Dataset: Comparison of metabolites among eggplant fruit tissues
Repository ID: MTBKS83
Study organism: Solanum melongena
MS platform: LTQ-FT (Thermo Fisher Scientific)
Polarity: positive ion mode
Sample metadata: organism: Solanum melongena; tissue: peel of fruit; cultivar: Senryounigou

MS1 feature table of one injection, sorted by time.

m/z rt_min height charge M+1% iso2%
810.441 7.63 1.9e3 - - -
1139.615 7.63 1.7e3 1 73 -
378.016 7.63 1.2e3 - - -
392.288 7.63 6.8e2 - - -
379.039 7.68 1.7e3 - - -
1140.705 7.68 1.1e3 - - -
376.032 7.68 7.5e2 - - -
625.249 7.68 5.2e2 - - -
551.368 7.68 4.6e2 - - -
609.356 7.68 3.0e2 - - -
1142.661 7.72 1.0e3 - - -
810.895 7.72 9.5e2 - - -
1101.859 7.72 5.8e2 - - -
1139.786 7.72 4.7e2 - - -
626.280 7.77 7.7e2 - - -
540.957 7.77 3.5e2 - - -
189.015 7.77 3.3e2 - - -
540.612 7.82 1.3e3 - - -
1141.747 7.87 3.5e2 - - -
236.184 7.92 8.0e2 - - -
436.343 8.02 8.1e2 - - -
377.043 8.02 7.4e2 - - -
382.029 8.02 5.5e2 - - -
607.265 8.02 4.8e2 - - -
552.355 8.07 6.8e2 - - -
376.019 8.12 1.3e3 - - -
570.307 8.12 5.6e2 - - -
540.931 8.12 5.2e2 - - -
810.394 8.17 1.0e3 - - -
1140.569 8.17 7.1e2 - - -
1147.762 8.17 6.7e2 - - -
391.278 8.17 4.2e2 - - -
625.304 8.22 4.6e2 - - -
304.641 8.27 9.3e2 - - -
378.029 8.27 8.1e2 - - -
198.185 8.27 8.0e2 - - -
609.320 8.27 5.3e2 - - -
811.352 8.27 4.8e2 - - -
376.058 8.27 3.6e2 - - -
379.044 8.27 3.6e2 - - -
376.019 8.32 1.1e3 - - -
541.281 8.32 8.2e2 - - -
304.648 8.32 4.0e2 - - -
810.503 8.32 3.7e2 - - -
308.001 8.32 3.1e2 - - -
378.016 8.37 1.1e3 - - -
188.017 8.37 5.4e2 - - -
1103.619 8.37 3.1e2 - - -
376.064 8.37 2.6e2 - - -
608.274 8.42 6.0e2 - - -
1118.858 8.42 4.2e2 1 76 -
392.278 8.42 3.5e2 - - -
377.047 8.42 3.2e2 - - -
811.920 8.47 1.9e3 - - -
469.354 8.47 9.0e2 - - -
266.232 8.47 5.5e2 - - -
405.454 8.52 3.7e2 - - -
1139.523 8.52 3.6e2 - - -
551.834 8.57 4.0e2 - - -
610.309 8.62 6.2e2 - - -
378.009 8.62 4.1e2 - - -
405.209 8.72 4.4e2 - - -
304.649 8.72 3.4e2 - - -
540.612 8.77 1.6e3 - - -
376.019 8.82 1.1e3 - - -
625.291 8.82 4.4e2 - - -
188.018 8.82 4.1e2 - - -
146.118 8.87 4.2e2 - - -
609.203 8.87 3.8e2 - - -
235.181 8.92 3.9e3 - - -
376.053 8.92 5.0e2 - - -
380.027 8.92 4.9e2 - - -
551.865 8.92 4.6e2 - - -
609.217 8.92 4.2e2 - - -
391.273 8.92 4.1e2 - - -
1119.598 8.92 3.0e2 - - -
528.368 8.97 4.2e2 - - -
198.187 8.97 3.9e2 - - -
810.395 9.02 9.9e2 - - -
182.081 9.02 5.6e2 - - -
625.260 9.02 3.3e2 - - -
810.874 9.07 1.7e3 - - -
811.356 9.07 5.5e2 - - -
236.184 9.12 7.6e2 - - -
379.046 9.12 3.4e2 - - -
182.078 9.17 3.3e2 - - -
379.031 9.17 3.2e2 - - -
810.808 9.17 2.7e2 - - -
377.028 9.17 2.7e2 - - -
1102.581 9.22 5.2e2 - - -
376.011 9.22 3.2e2 - - -
551.854 9.27 2.0e3 - - -
405.699 9.27 3.5e2 - - -
324.207 9.32 9.3e2 - - -
376.032 9.32 8.9e2 - - -
1494.583 9.32 7.4e2 - - -
811.392 9.32 4.1e2 - - -
609.267 9.37 1.5e3 - - -
810.461 9.37 1.4e3 - - -
376.019 9.37 1.0e3 - - -
